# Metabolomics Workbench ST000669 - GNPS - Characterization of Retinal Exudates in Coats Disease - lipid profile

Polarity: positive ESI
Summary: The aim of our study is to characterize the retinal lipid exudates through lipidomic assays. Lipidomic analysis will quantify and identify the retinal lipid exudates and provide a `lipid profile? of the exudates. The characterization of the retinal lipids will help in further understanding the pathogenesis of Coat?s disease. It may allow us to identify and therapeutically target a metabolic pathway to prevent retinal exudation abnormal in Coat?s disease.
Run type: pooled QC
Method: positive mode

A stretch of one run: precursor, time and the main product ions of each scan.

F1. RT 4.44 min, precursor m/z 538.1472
vs (70-100%): 223.0629; 281.0504
s (30-70%): 207.0311; 521.1148; 538.1469
m (10-30%): 225.0412; 297.0792; 299.0608; 503.1081
w (0-10%): 190.9995; 415.0399

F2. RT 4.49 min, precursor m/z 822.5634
vs (70-100%): 804.5515; 822.5562
m (10-30%): 184.0727
w (0-10%): 787.5013

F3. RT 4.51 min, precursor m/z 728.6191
vs (70-100%): 391.2843
s (30-70%): 149.0237
m (10-30%): 167.0337; 279.1588
w (0-10%): 261.1499

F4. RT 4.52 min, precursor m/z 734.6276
vs (70-100%): 397.2912
s (30-70%): 734.6234
m (10-30%): 285.1683; 397.3969; 415.3007
w (0-10%): 173.0410; 396.3959

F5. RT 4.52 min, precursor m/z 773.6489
vs (70-100%): 436.3092
s (30-70%): 773.6412
m (10-30%): 376.2883
w (0-10%): 435.3986

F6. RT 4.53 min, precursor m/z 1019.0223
vs (70-100%): 344.3503; 681.6829
m (10-30%): 1019.0145
w (0-10%): 343.3502

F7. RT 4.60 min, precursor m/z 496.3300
vs (70-100%): 436.3087
s (30-70%): 376.2895
m (10-30%): 496.3361
w (0-10%): 184.0723; 394.2991; 437.3116

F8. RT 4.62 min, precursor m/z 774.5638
vs (70-100%): 756.5513
s (30-70%): 184.0734; 774.5611

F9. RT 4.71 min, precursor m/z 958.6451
vs (70-100%): 621.3066
s (30-70%): 958.6389
m (10-30%): 565.2465
w (0-10%): 509.1843

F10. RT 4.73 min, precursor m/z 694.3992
vs (70-100%): 694.3994
s (30-70%): 579.5305
m (10-30%): 74.0973
w (0-10%): 253.2533; 407.2562; 621.3088

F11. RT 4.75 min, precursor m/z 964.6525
vs (70-100%): 964.6509
s (30-70%): 627.3171
m (10-30%): 645.3266
w (0-10%): 344.3525

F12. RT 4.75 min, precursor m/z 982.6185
vs (70-100%): 644.2942; 645.2978; 982.6305
s (30-70%): 643.2914

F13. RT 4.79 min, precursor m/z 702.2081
vs (70-100%): 643.2909; 644.2960; 702.2134
s (30-70%): 355.0702; 371.1014; 429.0885; 445.1205
m (10-30%): 223.0648; 266.9976; 281.0511; 297.0828; 341.0182; 667.1742
w (0-10%): 519.1369

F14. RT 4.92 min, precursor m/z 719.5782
vs (70-100%): 184.0733
s (30-70%): 465.3448
m (10-30%): 701.5594
w (0-10%): 659.2565

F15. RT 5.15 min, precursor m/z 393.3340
vs (70-100%): 149.0234; 150.0263; 393.3356
s (30-70%): 151.0266
m (10-30%): 169.0364; 280.1691
w (0-10%): 114.1351; 168.0305; 263.1482; 263.1700; 281.1695

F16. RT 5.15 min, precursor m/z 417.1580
vs (70-100%): 417.1532
s (30-70%): 357.2497
m (10-30%): 271.2084
w (0-10%): 118.9195; 147.1114; 147.1213; 162.9482; 223.0533; 229.0002; 234.8956

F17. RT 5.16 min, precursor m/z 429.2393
vs (70-100%): 429.2400
m (10-30%): 341.0195
w (0-10%): 59.0624; 165.0946; 314.8429; 370.3035

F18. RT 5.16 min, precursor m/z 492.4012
vs (70-100%): 102.1276
s (30-70%): 492.4060
m (10-30%): 363.1712; 419.2304; 475.2921
w (0-10%): 251.0461; 307.1048

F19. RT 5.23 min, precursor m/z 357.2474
vs (70-100%): 357.2500
s (30-70%): 340.3571; 348.2448
m (10-30%): 162.9448; 236.2392
w (0-10%): 118.9209; 176.9538; 194.9629; 222.0209; 237.0216; 239.1404; 240.0383; 256.9536; 256.9644; 296.9464; 320.8605; 340.3278

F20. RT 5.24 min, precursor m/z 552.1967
vs (70-100%): 223.0628; 281.0524
s (30-70%): 207.0314; 341.0166; 355.0705; 371.1040; 429.0865; 445.1171; 552.1950
m (10-30%): 225.0405; 266.9968; 297.0852; 313.1164; 535.1731
w (0-10%): 73.0486; 191.0001; 221.0883; 265.0168; 299.0604; 313.1045; 324.9805; 359.0220; 517.1708

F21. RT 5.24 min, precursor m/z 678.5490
vs (70-100%): 678.5477
m (10-30%): 184.0728; 185.0760
w (0-10%): 186.0776; 187.0805; 660.5128

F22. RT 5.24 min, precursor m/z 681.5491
vs (70-100%): 681.5477
m (10-30%): 498.4843; 622.4771
w (0-10%): 468.4715; 492.4776; 621.3117

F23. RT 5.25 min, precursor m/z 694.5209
vs (70-100%): 694.5178
s (30-70%): 579.5297
w (0-10%): 304.2914; 346.0182; 448.7743; 474.4613; 492.4805; 654.4029; 664.9810; 692.2790

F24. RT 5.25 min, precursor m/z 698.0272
vs (70-100%): 514.4547; 638.4478
m (10-30%): 515.4651; 639.4562
w (0-10%): 146.9829; 515.4456; 698.0284

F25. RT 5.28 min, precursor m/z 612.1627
vs (70-100%): 281.0510; 355.0699
s (30-70%): 223.0631; 297.0818; 612.1622
m (10-30%): 207.0321; 299.0613; 373.0818; 400.9834; 505.0881; 595.1345
w (0-10%): 266.9970; 371.0953; 489.0568

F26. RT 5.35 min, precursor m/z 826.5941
vs (70-100%): 808.5816; 826.5878
m (10-30%): 184.0730

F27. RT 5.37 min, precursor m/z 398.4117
vs (70-100%): 59.0625
s (30-70%): 398.4091
m (10-30%): 340.3462
w (0-10%): 338.9718; 381.3554; 381.3747

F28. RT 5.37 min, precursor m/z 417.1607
vs (70-100%): 417.1574
m (10-30%): 147.1150; 348.2386; 357.2499
w (0-10%): 159.0177; 223.0459; 229.0007; 335.1814; 361.0900; 361.1026; 386.7674; 387.2777

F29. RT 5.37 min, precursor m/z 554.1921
vs (70-100%): 373.0972; 554.1951
s (30-70%): 223.0624; 283.0475; 355.0734; 357.0685; 371.0984; 447.1146
m (10-30%): 221.0849; 224.0626; 225.0619; 241.0993; 266.9975; 267.9976; 268.9938; 281.0514; 282.0501; 299.0795; 341.0156; 343.0108; 356.0707; 372.1018
w (0-10%): 147.0678; 207.0323; 225.0481; 227.0362; 230.1394; 287.0009; 297.0786; 299.0620; 324.9819; 326.9865; 342.0181; 361.0235; 431.0796; 446.1354

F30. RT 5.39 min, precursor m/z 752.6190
vs (70-100%): 413.2633
s (30-70%): 184.0728
m (10-30%): 752.6096
w (0-10%): 132.1382; 540.4755; 664.4293; 664.4565; 723.5422

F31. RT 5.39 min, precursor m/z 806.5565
vs (70-100%): 806.5576
m (10-30%): 184.0721; 661.4684
w (0-10%): 399.2473; 441.2824; 469.3445; 494.2610; 550.3637; 613.4963; 621.4283; 623.4989; 648.4125; 649.4282; 650.4175; 650.4498; 665.4565; 665.4833; 690.4508; 706.4406; 724.5150; 724.5273; 724.5485; 747.4961; 748.5538; 775.5227; 789.5083

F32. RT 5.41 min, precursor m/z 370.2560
vs (70-100%): 370.2574
m (10-30%): 162.9463; 262.2520; 353.3377; 361.2515
w (0-10%): 67.0549; 136.9323; 180.9586; 184.0738; 222.0241; 335.3293; 361.2776

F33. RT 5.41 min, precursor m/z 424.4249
vs (70-100%): 59.0628
w (0-10%): 149.0224; 279.1536; 407.2750

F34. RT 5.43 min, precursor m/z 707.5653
vs (70-100%): 707.5591
m (10-30%): 524.5021; 648.4935
w (0-10%): 184.0741; 474.4674; 492.4661; 494.4900; 500.4798; 518.4939; 677.9911

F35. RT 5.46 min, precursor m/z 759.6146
vs (70-100%): 184.0729; 701.5583
m (10-30%): 699.5300
w (0-10%): 185.0769

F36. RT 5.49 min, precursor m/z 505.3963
vs (70-100%): 505.3987
s (30-70%): 59.0627
w (0-10%): 59.0830; 445.3581

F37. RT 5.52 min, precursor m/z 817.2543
vs (70-100%): 817.2580
m (10-30%): 59.0628; 219.1747; 564.3475
w (0-10%): 163.1098; 179.1050; 184.0740; 217.1600; 220.1782; 233.1880; 260.1647; 346.1686; 346.1797; 470.2353; 582.3577; 632.3126; 632.3466; 688.3773; 688.4019; 744.4288; 744.4563; 744.4901; 782.4660; 782.5106; 800.4901; 800.5328; 814.6682

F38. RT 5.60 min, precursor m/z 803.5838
vs (70-100%): 219.1745; 220.1780
m (10-30%): 221.1806; 786.5315

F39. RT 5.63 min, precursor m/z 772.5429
vs (70-100%): 772.5466
m (10-30%): 184.0735; 712.5472
w (0-10%): 496.3438; 528.4780; 653.4718; 711.5399

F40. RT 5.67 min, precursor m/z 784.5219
vs (70-100%): 219.1738
s (30-70%): 184.0737
m (10-30%): 766.5572
w (0-10%): 625.5331; 724.5060
